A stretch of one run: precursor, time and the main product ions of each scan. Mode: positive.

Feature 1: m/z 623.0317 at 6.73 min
1. 289.931 -- 50
2. 331.944 -- 92
3. 351.952 -- 65
4. 393.964 -- 166
5. 413.972 -- 129
6. 415.966 -- 99
7. 455.980 -- 162
8. 475.989 -- 190
9. 477.985 -- 364
10. 478.982 -- 63
11. 540.004 -- 845
12. 541.007 -- 84
13. 558.016 -- 270
14. 623.031 -- 1000

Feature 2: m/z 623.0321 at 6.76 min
1. 289.930 -- 55
2. 331.945 -- 90
3. 351.951 -- 69
4. 373.956 -- 56
5. 393.963 -- 187
6. 413.971 -- 141
7. 415.966 -- 131
8. 455.982 -- 192
9. 475.990 -- 199
10. 477.986 -- 323
11. 540.004 -- 865
12. 541.007 -- 99
13. 558.015 -- 302
14. 623.032 -- 1000

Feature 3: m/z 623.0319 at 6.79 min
1. 289.931 -- 63
2. 331.945 -- 79
3. 351.950 -- 60
4. 393.964 -- 221
5. 413.971 -- 114
6. 415.966 -- 117
7. 455.982 -- 176
8. 457.978 -- 56
9. 475.991 -- 198
10. 477.985 -- 363
11. 540.003 -- 978
12. 541.005 -- 103
13. 558.015 -- 302
14. 623.032 -- 1000

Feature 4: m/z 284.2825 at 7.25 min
1. 83.056 -- 79
2. 88.047 -- 48
3. 95.057 -- 74
4. 102.063 -- 52
5. 218.092 -- 46
6. 240.252 -- 163
7. 284.283 -- 1000

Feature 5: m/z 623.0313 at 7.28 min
1. 289.932 -- 52
2. 331.944 -- 85
3. 351.952 -- 85
4. 353.947 -- 47
5. 393.964 -- 174
6. 413.971 -- 97
7. 415.967 -- 103
8. 455.983 -- 153
9. 475.989 -- 188
10. 477.985 -- 335
11. 540.004 -- 792
12. 541.005 -- 93
13. 558.014 -- 254
14. 623.032 -- 1000

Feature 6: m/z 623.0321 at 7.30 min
1. 289.931 -- 63
2. 331.944 -- 94
3. 351.952 -- 61
4. 393.964 -- 204
5. 413.970 -- 120
6. 415.967 -- 108
7. 455.984 -- 171
8. 457.978 -- 68
9. 475.990 -- 199
10. 477.986 -- 350
11. 540.004 -- 908
12. 541.005 -- 103
13. 558.016 -- 270
14. 623.032 -- 1000

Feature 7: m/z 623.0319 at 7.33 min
1. 289.932 -- 65
2. 331.944 -- 105
3. 351.951 -- 68
4. 373.957 -- 51
5. 393.963 -- 195
6. 413.970 -- 116
7. 415.966 -- 126
8. 455.983 -- 157
9. 475.989 -- 202
10. 477.984 -- 302
11. 540.004 -- 835
12. 541.008 -- 112
13. 558.016 -- 278
14. 623.032 -- 1000

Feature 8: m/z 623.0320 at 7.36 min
1. 289.931 -- 45
2. 331.943 -- 94
3. 351.950 -- 67
4. 393.963 -- 172
5. 413.972 -- 123
6. 415.965 -- 112
7. 455.982 -- 153
8. 457.978 -- 58
9. 475.991 -- 179
10. 477.986 -- 318
11. 540.003 -- 815
12. 541.007 -- 100
13. 558.015 -- 274
14. 623.032 -- 1000

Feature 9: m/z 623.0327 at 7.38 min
1. 289.931 -- 60
2. 331.945 -- 94
3. 351.951 -- 78
4. 393.963 -- 198
5. 413.970 -- 100
6. 415.965 -- 111
7. 455.982 -- 193
8. 457.977 -- 58
9. 475.990 -- 179
10. 477.986 -- 309
11. 540.004 -- 843
12. 541.007 -- 97
13. 558.015 -- 266
14. 623.032 -- 1000

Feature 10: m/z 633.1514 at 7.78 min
1. 107.940 -- 16
2. 184.870 -- 65
3. 225.044 -- 15
4. 226.940 -- 25
5. 284.801 -- 20
6. 312.828 -- 16
7. 346.782 -- 19
8. 356.062 -- 29
9. 357.062 -- 55
10. 373.090 -- 16
11. 633.150 -- 1000

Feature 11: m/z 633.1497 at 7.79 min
1. 90.945 -- 7
2. 158.947 -- 9
3. 162.885 -- 8
4. 182.876 -- 8
5. 184.869 -- 21
6. 223.048 -- 7
7. 226.935 -- 9
8. 266.988 -- 11
9. 294.855 -- 12
10. 299.056 -- 9
11. 343.005 -- 8
12. 346.776 -- 8
13. 619.419 -- 7
14. 633.150 -- 1000

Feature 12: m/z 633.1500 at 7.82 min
1. 158.943 -- 10
2. 184.870 -- 27
3. 185.869 -- 10
4. 225.027 -- 7
5. 226.938 -- 13
6. 227.028 -- 6
7. 283.037 -- 9
8. 286.997 -- 6
9. 294.850 -- 7
10. 344.005 -- 6
11. 346.787 -- 6
12. 357.057 -- 26
13. 358.057 -- 8
14. 633.151 -- 1000

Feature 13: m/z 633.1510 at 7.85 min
1. 158.945 -- 26
2. 184.871 -- 138
3. 200.931 -- 55
4. 226.933 -- 27
5. 284.801 -- 40
6. 294.860 -- 55
7. 346.777 -- 58
8. 347.781 -- 34
9. 633.150 -- 1000

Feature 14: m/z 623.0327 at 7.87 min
1. 289.932 -- 45
2. 331.944 -- 109
3. 351.952 -- 66
4. 393.963 -- 178
5. 413.970 -- 94
6. 415.968 -- 93
7. 455.983 -- 140
8. 457.980 -- 57
9. 475.990 -- 159
10. 477.985 -- 362
11. 540.003 -- 880
12. 541.006 -- 110
13. 558.013 -- 283
14. 623.032 -- 1000

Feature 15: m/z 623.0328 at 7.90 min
1. 289.931 -- 47
2. 331.945 -- 91
3. 351.952 -- 82
4. 393.963 -- 174
5. 413.972 -- 124
6. 415.966 -- 128
7. 455.982 -- 151
8. 457.977 -- 59
9. 475.989 -- 173
10. 477.985 -- 311
11. 540.004 -- 880
12. 541.006 -- 92
13. 558.015 -- 296
14. 623.032 -- 1000

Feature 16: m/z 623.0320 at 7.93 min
1. 289.931 -- 79
2. 331.944 -- 111
3. 351.952 -- 88
4. 393.963 -- 222
5. 413.971 -- 136
6. 415.965 -- 134
7. 455.983 -- 202
8. 457.977 -- 69
9. 475.989 -- 207
10. 477.986 -- 323
11. 540.004 -- 910
12. 541.005 -- 92
13. 558.016 -- 328
14. 623.032 -- 1000

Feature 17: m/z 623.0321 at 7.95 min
1. 289.932 -- 67
2. 331.943 -- 120
3. 351.952 -- 98
4. 393.962 -- 178
5. 413.970 -- 111
6. 415.967 -- 153
7. 455.982 -- 174
8. 457.981 -- 68
9. 475.989 -- 199
10. 477.985 -- 330
11. 540.005 -- 888
12. 541.006 -- 95
13. 558.014 -- 289
14. 623.031 -- 1000

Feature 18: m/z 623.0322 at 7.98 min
1. 289.932 -- 63
2. 331.943 -- 128
3. 351.951 -- 84
4. 393.965 -- 223
5. 413.970 -- 120
6. 415.965 -- 164
7. 455.981 -- 200
8. 457.978 -- 56
9. 475.989 -- 192
10. 477.986 -- 365
11. 540.005 -- 942
12. 541.006 -- 87
13. 558.014 -- 301
14. 623.031 -- 1000

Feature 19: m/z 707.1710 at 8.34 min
1. 107.940 -- 18
2. 184.870 -- 38
3. 200.934 -- 31
4. 245.131 -- 15
5. 284.799 -- 33
6. 343.185 -- 12
7. 346.778 -- 21
8. 357.059 -- 25
9. 360.062 -- 14
10. 371.099 -- 12
11. 446.709 -- 19
12. 663.450 -- 13
13. 705.465 -- 14
14. 707.173 -- 1000

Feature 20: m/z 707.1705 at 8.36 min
1. 184.869 -- 20
2. 200.932 -- 11
3. 223.047 -- 8
4. 227.023 -- 11
5. 284.801 -- 26
6. 286.997 -- 12
7. 301.041 -- 12
8. 343.005 -- 7
9. 355.063 -- 12
10. 356.060 -- 12
11. 357.063 -- 9
12. 359.025 -- 8
13. 361.014 -- 8
14. 707.170 -- 1000

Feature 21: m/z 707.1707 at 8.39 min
1. 162.886 -- 32
2. 184.869 -- 54
3. 200.932 -- 65
4. 242.832 -- 40
5. 252.866 -- 30
6. 284.800 -- 65
7. 342.762 -- 36
8. 346.783 -- 72
9. 360.034 -- 29
10. 369.778 -- 27
11. 384.764 -- 37
12. 404.731 -- 26
13. 446.711 -- 36
14. 707.171 -- 1000

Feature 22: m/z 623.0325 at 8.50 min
1. 331.945 -- 92
2. 351.953 -- 69
3. 393.963 -- 180
4. 413.970 -- 124
5. 415.966 -- 113
6. 455.983 -- 195
7. 457.979 -- 72
8. 475.990 -- 177
9. 477.986 -- 321
10. 478.988 -- 68
11. 540.004 -- 869
12. 541.003 -- 97
13. 558.014 -- 268
14. 623.032 -- 1000

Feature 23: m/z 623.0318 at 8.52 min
1. 289.932 -- 52
2. 331.944 -- 120
3. 351.950 -- 85
4. 353.946 -- 55
5. 393.964 -- 188
6. 413.971 -- 143
7. 415.967 -- 142
8. 455.982 -- 154
9. 475.990 -- 235
10. 477.985 -- 383
11. 540.003 -- 896
12. 541.008 -- 95
13. 558.015 -- 292
14. 623.032 -- 1000

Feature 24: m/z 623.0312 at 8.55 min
1. 290.915 -- 43
2. 331.944 -- 116
3. 351.949 -- 98
4. 393.963 -- 151
5. 413.972 -- 111
6. 415.965 -- 131
7. 455.984 -- 167
8. 457.977 -- 44
9. 475.990 -- 196
10. 477.986 -- 294
11. 540.004 -- 824
12. 541.005 -- 91
13. 558.016 -- 251
14. 623.031 -- 1000

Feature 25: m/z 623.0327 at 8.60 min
1. 289.933 -- 56
2. 331.942 -- 90
3. 351.951 -- 85
4. 353.947 -- 52
5. 393.963 -- 185
6. 413.971 -- 95
7. 415.965 -- 108
8. 455.982 -- 147
9. 475.990 -- 174
10. 477.986 -- 355
11. 540.004 -- 825
12. 541.008 -- 83
13. 558.014 -- 264
14. 623.032 -- 1000

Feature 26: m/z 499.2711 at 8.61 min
1. 80.917 -- 51
2. 90.947 -- 106
3. 158.942 -- 83
4. 162.887 -- 163
5. 163.887 -- 35
6. 184.869 -- 229
7. 185.869 -- 45
8. 226.933 -- 37
9. 252.861 -- 57
10. 282.810 -- 33
11. 284.801 -- 88
12. 285.804 -- 70
13. 346.779 -- 32
14. 499.270 -- 1000

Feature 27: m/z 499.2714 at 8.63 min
1. 90.945 -- 32
2. 158.943 -- 72
3. 162.886 -- 74
4. 184.869 -- 215
5. 226.933 -- 27
6. 252.861 -- 32
7. 273.143 -- 27
8. 284.801 -- 101
9. 285.797 -- 27
10. 347.782 -- 42
11. 435.229 -- 24
12. 497.380 -- 25
13. 499.270 -- 1000

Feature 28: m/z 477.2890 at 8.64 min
1. 80.916 -- 80
2. 90.948 -- 88
3. 147.095 -- 151
4. 148.097 -- 62
5. 176.996 -- 71
6. 184.868 -- 145
7. 253.029 -- 1000
8. 254.030 -- 142
9. 271.038 -- 81
10. 309.095 -- 549
11. 310.096 -- 181
12. 327.107 -- 123
13. 365.158 -- 447
14. 366.160 -- 178

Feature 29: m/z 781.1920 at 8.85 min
1. 107.940 -- 19
2. 226.932 -- 18
3. 284.805 -- 31
4. 284.992 -- 20
5. 299.049 -- 16
6. 301.046 -- 18
7. 342.763 -- 15
8. 355.059 -- 37
9. 356.062 -- 17
10. 357.062 -- 39
11. 358.056 -- 15
12. 359.017 -- 19
13. 361.018 -- 17
14. 781.191 -- 1000

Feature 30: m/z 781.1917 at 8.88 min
1. 80.918 -- 27
2. 184.870 -- 51
3. 284.803 -- 67
4. 299.051 -- 36
5. 300.054 -- 32
6. 344.767 -- 39
7. 346.776 -- 31
8. 352.790 -- 25
9. 355.062 -- 25
10. 357.058 -- 27
11. 359.020 -- 27
12. 446.708 -- 30
13. 506.672 -- 32
14. 781.193 -- 1000

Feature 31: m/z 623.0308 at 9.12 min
1. 289.931 -- 73
2. 331.943 -- 81
3. 351.952 -- 64
4. 393.962 -- 210
5. 413.973 -- 88
6. 415.965 -- 127
7. 455.982 -- 163
8. 457.977 -- 69
9. 475.989 -- 168
10. 477.986 -- 321
11. 540.004 -- 948
12. 541.006 -- 128
13. 558.014 -- 356
14. 623.031 -- 1000

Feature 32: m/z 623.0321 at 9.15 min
1. 291.927 -- 50
2. 331.944 -- 77
3. 351.952 -- 67
4. 393.962 -- 131
5. 413.969 -- 137
6. 415.964 -- 90
7. 455.982 -- 186
8. 457.978 -- 68
9. 475.991 -- 149
10. 477.986 -- 310
11. 540.003 -- 859
12. 541.007 -- 77
13. 558.014 -- 282
14. 623.031 -- 1000

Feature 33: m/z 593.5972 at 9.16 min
1. 80.916 -- 30
2. 90.949 -- 61
3. 184.868 -- 50
4. 252.864 -- 61
5. 282.270 -- 32
6. 284.802 -- 39
7. 309.316 -- 210
8. 310.299 -- 1000
9. 311.301 -- 242
10. 327.325 -- 269
11. 328.330 -- 103
12. 593.605 -- 54

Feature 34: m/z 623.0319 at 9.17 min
1. 289.932 -- 65
2. 331.943 -- 130
3. 351.950 -- 115
4. 393.964 -- 164
5. 413.970 -- 130
6. 415.968 -- 173
7. 455.982 -- 185
8. 457.979 -- 58
9. 475.991 -- 169
10. 477.985 -- 357
11. 540.004 -- 978
12. 541.006 -- 123
13. 558.016 -- 295
14. 623.031 -- 1000

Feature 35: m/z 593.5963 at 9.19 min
1. 184.869 -- 35
2. 309.316 -- 237
3. 310.300 -- 1000
4. 311.303 -- 344
5. 312.308 -- 51
6. 327.327 -- 415
7. 328.330 -- 42
8. 593.592 -- 84

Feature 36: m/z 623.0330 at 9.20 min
1. 284.802 -- 53
2. 331.943 -- 97
3. 351.948 -- 49
4. 393.962 -- 193
5. 413.969 -- 134
6. 415.968 -- 140
7. 455.983 -- 131
8. 457.978 -- 71
9. 475.989 -- 172
10. 477.986 -- 343
11. 540.003 -- 950
12. 541.006 -- 109
13. 558.014 -- 311
14. 623.032 -- 1000

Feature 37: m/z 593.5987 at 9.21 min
1. 90.947 -- 47
2. 184.870 -- 36
3. 309.315 -- 225
4. 310.300 -- 1000
5. 311.303 -- 243
6. 327.327 -- 313
7. 328.328 -- 88
8. 593.594 -- 85

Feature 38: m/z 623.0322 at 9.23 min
1. 289.929 -- 56
2. 331.946 -- 123
3. 351.951 -- 94
4. 393.963 -- 237
5. 395.959 -- 54
6. 413.972 -- 140
7. 415.965 -- 125
8. 455.983 -- 186
9. 475.987 -- 171
10. 477.988 -- 373
11. 540.004 -- 1000
12. 541.007 -- 129
13. 558.014 -- 290
14. 623.031 -- 979

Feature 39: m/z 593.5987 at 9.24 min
1. 90.947 -- 39
2. 190.884 -- 37
3. 309.316 -- 177
4. 310.300 -- 1000
5. 311.302 -- 247
6. 327.328 -- 342
7. 328.328 -- 66
8. 593.599 -- 63

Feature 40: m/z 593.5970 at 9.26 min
1. 190.883 -- 37
2. 284.802 -- 41
3. 309.318 -- 192
4. 310.299 -- 1000
5. 311.303 -- 189
6. 312.310 -- 37
7. 327.328 -- 264
8. 328.331 -- 80
9. 593.597 -- 42

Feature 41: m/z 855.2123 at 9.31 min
1. 216.906 -- 49
2. 223.046 -- 34
3. 226.936 -- 30
4. 299.049 -- 42
5. 300.050 -- 42
6. 355.061 -- 114
7. 356.061 -- 75
8. 357.059 -- 104
9. 359.021 -- 48
10. 371.091 -- 45
11. 372.092 -- 38
12. 373.090 -- 47
13. 429.081 -- 34
14. 855.211 -- 1000

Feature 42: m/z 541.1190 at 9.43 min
1. 90.947 -- 31
2. 148.042 -- 28
3. 149.021 -- 26
4. 200.937 -- 22
5. 226.935 -- 25
6. 256.250 -- 24
7. 264.258 -- 31
8. 281.034 -- 25
9. 299.049 -- 33
10. 300.048 -- 33
11. 301.050 -- 41
12. 302.049 -- 23
13. 346.964 -- 34
14. 541.117 -- 1000

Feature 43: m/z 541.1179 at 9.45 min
1. 90.947 -- 25
2. 149.022 -- 18
3. 167.035 -- 17
4. 168.038 -- 14
5. 200.933 -- 17
6. 281.039 -- 15
7. 282.269 -- 21
8. 283.035 -- 22
9. 283.272 -- 17
10. 299.050 -- 34
11. 300.053 -- 23
12. 301.048 -- 52
13. 302.048 -- 15
14. 541.119 -- 1000

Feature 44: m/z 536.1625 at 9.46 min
1. 147.043 -- 140
2. 149.022 -- 286
3. 167.033 -- 314
4. 223.049 -- 113
5. 225.026 -- 111
6. 239.078 -- 137
7. 281.040 -- 411
8. 282.040 -- 143
9. 282.266 -- 176
10. 299.049 -- 1000
11. 300.048 -- 259
12. 344.969 -- 232
13. 359.021 -- 117
14. 415.028 -- 258

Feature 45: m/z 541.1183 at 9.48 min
1. 80.918 -- 70
2. 90.949 -- 73
3. 158.945 -- 67
4. 170.009 -- 72
5. 200.932 -- 87
6. 238.889 -- 55
7. 264.253 -- 83
8. 282.265 -- 90
9. 283.033 -- 60
10. 283.269 -- 118
11. 299.048 -- 91
12. 300.293 -- 60
13. 301.053 -- 77
14. 541.119 -- 1000

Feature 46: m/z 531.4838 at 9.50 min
1. 82.915 -- 26
2. 90.947 -- 225
3. 107.940 -- 34
4. 123.032 -- 33
5. 158.943 -- 347
6. 184.869 -- 32
7. 189.034 -- 29
8. 200.936 -- 35
9. 226.935 -- 175
10. 268.991 -- 22
11. 361.788 -- 27
12. 406.792 -- 25
13. 529.397 -- 23
14. 531.483 -- 1000

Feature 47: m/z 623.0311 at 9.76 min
1. 158.942 -- 92
2. 200.934 -- 78
3. 216.908 -- 168
4. 226.936 -- 165
5. 393.966 -- 143
6. 413.966 -- 71
7. 415.965 -- 146
8. 455.984 -- 157
9. 475.989 -- 124
10. 477.984 -- 286
11. 540.004 -- 734
12. 541.014 -- 71
13. 558.013 -- 161
14. 623.033 -- 1000

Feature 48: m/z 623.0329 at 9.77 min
1. 90.948 -- 154
2. 216.906 -- 127
3. 226.935 -- 136
4. 290.916 -- 100
5. 331.946 -- 127
6. 393.964 -- 211
7. 413.967 -- 112
8. 415.969 -- 192
9. 455.980 -- 213
10. 475.992 -- 186
11. 477.984 -- 477
12. 540.004 -- 1000
13. 558.021 -- 350
14. 623.031 -- 924

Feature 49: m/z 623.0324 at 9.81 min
1. 158.942 -- 179
2. 216.906 -- 74
3. 226.935 -- 203
4. 331.942 -- 137
5. 393.967 -- 125
6. 413.974 -- 129
7. 415.965 -- 173
8. 455.982 -- 192
9. 475.990 -- 160
10. 477.982 -- 275
11. 540.005 -- 970
12. 541.004 -- 123
13. 558.016 -- 321
14. 623.029 -- 1000

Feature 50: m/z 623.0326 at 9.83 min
1. 158.943 -- 174
2. 216.907 -- 188
3. 226.936 -- 276
4. 331.946 -- 90
5. 393.964 -- 171
6. 413.971 -- 152
7. 415.967 -- 181
8. 455.983 -- 232
9. 475.990 -- 170
10. 477.984 -- 293
11. 540.003 -- 794
12. 541.004 -- 136
13. 558.018 -- 241
14. 623.031 -- 1000

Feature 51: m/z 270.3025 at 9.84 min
1. 102.099 -- 108
2. 148.066 -- 48
3. 184.186 -- 119
4. 186.202 -- 307
5. 226.234 -- 166
6. 227.236 -- 51
7. 270.302 -- 1000

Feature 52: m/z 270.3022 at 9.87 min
1. 69.037 -- 49
2. 102.099 -- 42
3. 132.957 -- 43
4. 134.982 -- 44
5. 184.187 -- 45
6. 186.203 -- 332
7. 187.208 -- 39
8. 204.039 -- 62
9. 226.237 -- 236
10. 227.237 -- 45
11. 270.303 -- 1000

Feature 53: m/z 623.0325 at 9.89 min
1. 158.944 -- 196
2. 216.906 -- 245
3. 226.936 -- 234
4. 393.963 -- 199
5. 413.974 -- 93
6. 415.966 -- 103
7. 455.982 -- 136
8. 457.981 -- 91
9. 475.993 -- 150
10. 477.980 -- 355
11. 540.003 -- 994
12. 541.010 -- 135
13. 558.014 -- 331
14. 623.030 -- 1000

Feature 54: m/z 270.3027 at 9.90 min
1. 102.101 -- 30
2. 132.963 -- 31
3. 159.046 -- 40
4. 184.189 -- 30
5. 186.203 -- 270
6. 187.208 -- 71
7. 203.044 -- 50
8. 204.041 -- 42
9. 226.235 -- 164
10. 230.121 -- 36
11. 270.302 -- 1000

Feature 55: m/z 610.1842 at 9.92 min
1. 149.023 -- 169
2. 167.034 -- 161
3. 200.934 -- 158
4. 221.068 -- 189
5. 239.080 -- 346
6. 266.986 -- 113
7. 281.038 -- 155
8. 284.997 -- 338
9. 299.050 -- 279
10. 355.061 -- 1000
11. 356.061 -- 369
12. 357.059 -- 201
13. 415.029 -- 100
14. 418.988 -- 97

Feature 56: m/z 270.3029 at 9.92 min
1. 132.961 -- 72
2. 184.184 -- 67
3. 186.202 -- 311
4. 187.207 -- 49
5. 190.093 -- 34
6. 203.050 -- 62
7. 204.042 -- 34
8. 226.239 -- 149
9. 270.302 -- 1000

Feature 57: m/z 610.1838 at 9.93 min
1. 149.023 -- 159
2. 167.035 -- 180
3. 200.935 -- 154
4. 221.068 -- 192
5. 239.079 -- 374
6. 266.986 -- 152
7. 281.039 -- 141
8. 284.997 -- 391
9. 299.051 -- 410
10. 355.061 -- 1000
11. 356.061 -- 347
12. 357.060 -- 183
13. 415.030 -- 138
14. 418.990 -- 154

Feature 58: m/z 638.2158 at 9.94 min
1. 82.916 -- 75
2. 90.948 -- 186
3. 158.942 -- 470
4. 162.976 -- 63
5. 170.012 -- 82
6. 200.935 -- 432
7. 210.994 -- 60
8. 226.934 -- 1000
9. 294.942 -- 60
10. 309.315 -- 78
11. 310.303 -- 103
12. 327.326 -- 164
13. 437.187 -- 173
14. 635.397 -- 56

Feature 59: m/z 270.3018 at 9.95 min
1. 184.184 -- 42
2. 186.203 -- 324
3. 187.204 -- 51
4. 204.044 -- 124
5. 226.236 -- 148
6. 270.301 -- 1000

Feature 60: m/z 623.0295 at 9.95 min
1. 90.946 -- 135
2. 158.942 -- 174
3. 226.935 -- 253
4. 331.943 -- 112
5. 393.963 -- 128
6. 413.974 -- 141
7. 415.966 -- 88
8. 455.980 -- 222
9. 475.994 -- 136
10. 477.984 -- 286
11. 540.005 -- 694
12. 541.005 -- 136
13. 558.019 -- 302
14. 623.030 -- 1000

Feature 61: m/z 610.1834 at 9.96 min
1. 149.022 -- 150
2. 167.035 -- 141
3. 221.068 -- 234
4. 239.079 -- 369
5. 266.986 -- 129
6. 281.038 -- 166
7. 284.997 -- 363
8. 299.049 -- 383
9. 300.050 -- 116
10. 355.060 -- 1000
11. 356.061 -- 350
12. 357.059 -- 167
13. 415.031 -- 103
14. 418.988 -- 129

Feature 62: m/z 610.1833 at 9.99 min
1. 73.015 -- 169
2. 149.021 -- 196
3. 167.035 -- 192
4. 200.934 -- 170
5. 221.068 -- 222
6. 239.080 -- 394
7. 266.985 -- 135
8. 281.038 -- 173
9. 284.997 -- 471
10. 299.050 -- 407
11. 355.060 -- 1000
12. 356.061 -- 312
13. 357.060 -- 207
14. 418.993 -- 151

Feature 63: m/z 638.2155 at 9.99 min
1. 64.946 -- 80
2. 90.948 -- 114
3. 132.963 -- 84
4. 140.046 -- 95
5. 158.943 -- 418
6. 174.931 -- 70
7. 200.933 -- 602
8. 216.909 -- 104
9. 226.934 -- 1000
10. 228.940 -- 86
11. 298.969 -- 107
12. 362.918 -- 91
13. 437.193 -- 108
14. 635.161 -- 93

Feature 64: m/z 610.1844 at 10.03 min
1. 90.948 -- 195
2. 158.942 -- 174
3. 200.934 -- 1000
4. 221.068 -- 89
5. 226.934 -- 231
6. 239.079 -- 264
7. 282.266 -- 73
8. 285.002 -- 99
9. 299.048 -- 137
10. 299.295 -- 127
11. 355.060 -- 552
12. 356.062 -- 178
13. 357.055 -- 97
14. 418.990 -- 78

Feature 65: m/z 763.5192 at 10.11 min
1. 90.947 -- 167
2. 101.043 -- 1000
3. 102.047 -- 60
4. 158.940 -- 153
5. 189.029 -- 45
6. 200.933 -- 52
7. 216.904 -- 205
8. 218.901 -- 97
9. 226.934 -- 728
10. 240.990 -- 43
11. 294.923 -- 84
12. 352.885 -- 80
13. 430.906 -- 50
14. 761.544 -- 79

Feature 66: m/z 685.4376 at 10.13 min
1. 226.935 -- 8
2. 685.438 -- 1000

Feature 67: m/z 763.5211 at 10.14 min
1. 101.043 -- 1000
2. 102.045 -- 38
3. 102.101 -- 93
4. 158.944 -- 87
5. 170.008 -- 33
6. 200.939 -- 43
7. 216.905 -- 129
8. 226.936 -- 470
9. 294.922 -- 31
10. 352.890 -- 54
11. 362.919 -- 44
12. 420.868 -- 31

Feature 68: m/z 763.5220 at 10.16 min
1. 90.946 -- 54
2. 101.043 -- 817
3. 158.943 -- 224
4. 170.010 -- 49
5. 200.932 -- 104
6. 216.906 -- 145
7. 218.903 -- 120
8. 226.935 -- 1000
9. 284.898 -- 49
10. 286.890 -- 50
11. 294.926 -- 48
12. 352.883 -- 53
13. 362.923 -- 142
14. 560.528 -- 49

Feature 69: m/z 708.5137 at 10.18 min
1. 200.935 -- 178
2. 226.936 -- 89
3. 439.198 -- 130
4. 495.263 -- 708
5. 496.267 -- 307
6. 551.326 -- 978
7. 552.331 -- 337
8. 553.335 -- 85
9. 607.391 -- 1000
10. 608.394 -- 381
11. 609.397 -- 101
12. 663.453 -- 596
13. 664.457 -- 323
14. 665.459 -- 82

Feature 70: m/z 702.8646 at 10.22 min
1. 90.948 -- 103
2. 158.944 -- 215
3. 200.933 -- 39
4. 216.906 -- 36
5. 226.935 -- 1000
6. 227.939 -- 45
7. 294.924 -- 61
8. 362.918 -- 115
9. 495.264 -- 88
10. 551.331 -- 118
11. 607.398 -- 60
12. 663.459 -- 37

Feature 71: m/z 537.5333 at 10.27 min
1. 200.935 -- 33
2. 281.282 -- 171
3. 282.266 -- 1000
4. 283.269 -- 179
5. 299.294 -- 182
6. 300.298 -- 45
7. 537.534 -- 35

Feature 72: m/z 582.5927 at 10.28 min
1. 158.943 -- 30
2. 281.283 -- 293
3. 282.267 -- 1000
4. 283.270 -- 219
5. 284.273 -- 31
6. 299.294 -- 465
7. 300.296 -- 113
8. 537.532 -- 192
9. 538.534 -- 74

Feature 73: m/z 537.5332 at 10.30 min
1. 200.934 -- 66
2. 281.281 -- 176
3. 282.267 -- 1000
4. 283.269 -- 221
5. 299.295 -- 205
6. 300.299 -- 60

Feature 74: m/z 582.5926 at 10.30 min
1. 158.943 -- 51
2. 281.283 -- 204
3. 282.266 -- 1000
4. 283.270 -- 203
5. 299.294 -- 371
6. 300.294 -- 130
7. 537.533 -- 190
8. 538.536 -- 55

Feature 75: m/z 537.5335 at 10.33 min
1. 158.943 -- 31
2. 200.935 -- 84
3. 281.285 -- 191
4. 282.266 -- 1000
5. 283.268 -- 290
6. 299.294 -- 172
7. 300.296 -- 65
8. 537.532 -- 53

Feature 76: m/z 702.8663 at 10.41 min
1. 90.947 -- 55
2. 158.943 -- 198
3. 200.932 -- 38
4. 226.935 -- 1000
5. 227.940 -- 34
6. 294.924 -- 47
7. 362.917 -- 120
8. 430.912 -- 33

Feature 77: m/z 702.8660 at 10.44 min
1. 90.948 -- 74
2. 158.942 -- 374
3. 200.934 -- 56
4. 226.935 -- 1000
5. 227.940 -- 30
6. 294.934 -- 54
7. 362.917 -- 133
8. 430.917 -- 42
9. 495.258 -- 47
10. 551.338 -- 37
11. 607.390 -- 36

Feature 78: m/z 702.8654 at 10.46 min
1. 90.948 -- 99
2. 158.942 -- 244
3. 226.936 -- 1000
4. 227.939 -- 49
5. 292.948 -- 42
6. 294.926 -- 54
7. 362.918 -- 120
8. 363.921 -- 31
9. 430.906 -- 44
10. 431.912 -- 31
11. 551.320 -- 35
12. 663.452 -- 31

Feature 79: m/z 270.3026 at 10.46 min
1. 102.103 -- 34
2. 173.066 -- 24
3. 184.185 -- 39
4. 186.204 -- 341
5. 204.045 -- 37
6. 226.238 -- 112
7. 227.241 -- 31
8. 230.126 -- 26
9. 270.302 -- 1000

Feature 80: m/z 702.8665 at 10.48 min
1. 90.948 -- 80
2. 158.942 -- 242
3. 200.933 -- 35
4. 226.935 -- 1000
5. 294.929 -- 75
6. 362.916 -- 122
7. 430.911 -- 56
8. 495.269 -- 37

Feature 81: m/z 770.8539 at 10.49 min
1. 90.946 -- 56
2. 158.943 -- 226
3. 200.932 -- 51
4. 226.935 -- 1000
5. 294.925 -- 123
6. 362.917 -- 340
7. 430.908 -- 113

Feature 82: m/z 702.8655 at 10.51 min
1. 90.949 -- 32
2. 158.943 -- 238
3. 226.935 -- 1000
4. 227.940 -- 39
5. 228.938 -- 32
6. 362.918 -- 137
7. 430.906 -- 64

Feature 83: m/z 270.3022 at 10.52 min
1. 142.135 -- 44
2. 186.202 -- 253
3. 204.044 -- 36
4. 226.235 -- 193
5. 227.242 -- 42
6. 268.248 -- 54
7. 270.303 -- 1000

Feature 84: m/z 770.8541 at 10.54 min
1. 90.946 -- 67
2. 158.943 -- 157
3. 226.935 -- 1000
4. 294.922 -- 60
5. 362.913 -- 217
6. 430.908 -- 105

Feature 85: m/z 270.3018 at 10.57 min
1. 85.073 -- 33
2. 102.098 -- 56
3. 132.961 -- 37
4. 186.202 -- 580
5. 187.207 -- 63
6. 204.043 -- 41
7. 226.235 -- 136
8. 227.239 -- 61
9. 230.123 -- 42
10. 268.247 -- 40
11. 270.303 -- 1000

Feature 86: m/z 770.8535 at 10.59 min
1. 90.947 -- 60
2. 158.943 -- 243
3. 200.931 -- 39
4. 226.935 -- 1000
5. 227.937 -- 54
6. 294.928 -- 106
7. 362.918 -- 170
8. 430.906 -- 125

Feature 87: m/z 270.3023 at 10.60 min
1. 114.102 -- 32
2. 132.963 -- 34
3. 134.977 -- 50
4. 184.185 -- 88
5. 186.201 -- 262
6. 187.203 -- 52
7. 204.042 -- 48
8. 226.236 -- 146
9. 230.125 -- 31
10. 268.250 -- 35
11. 270.301 -- 1000

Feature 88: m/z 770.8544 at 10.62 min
1. 90.949 -- 95
2. 158.943 -- 182
3. 200.934 -- 49
4. 226.935 -- 1000
5. 227.941 -- 59
6. 294.927 -- 53
7. 362.919 -- 257
8. 430.908 -- 185

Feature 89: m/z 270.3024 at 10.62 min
1. 85.071 -- 46
2. 102.103 -- 30
3. 134.978 -- 27
4. 156.152 -- 27
5. 184.184 -- 37
6. 186.202 -- 391
7. 226.236 -- 135
8. 227.239 -- 53
9. 268.248 -- 26
10. 270.302 -- 1000

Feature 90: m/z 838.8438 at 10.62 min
1. 158.943 -- 108
2. 200.930 -- 41
3. 226.935 -- 1000
4. 294.930 -- 53
5. 362.917 -- 447
6. 430.908 -- 300
7. 498.898 -- 63

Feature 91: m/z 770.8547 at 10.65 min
1. 90.947 -- 42
2. 158.942 -- 256
3. 216.905 -- 33
4. 226.935 -- 1000
5. 227.938 -- 89
6. 294.927 -- 83
7. 362.917 -- 232
8. 430.908 -- 161
9. 498.903 -- 59

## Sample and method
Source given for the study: Rivulariaceae
MS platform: maXis
Preparation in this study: Cyanobacteria extracts and SPE fractions; UltiMate 3000 UPLC, Kinetex 1.7 um C18 column (50x2.1 mm), maXis Impact HD Q-TOF, ESI.
Method: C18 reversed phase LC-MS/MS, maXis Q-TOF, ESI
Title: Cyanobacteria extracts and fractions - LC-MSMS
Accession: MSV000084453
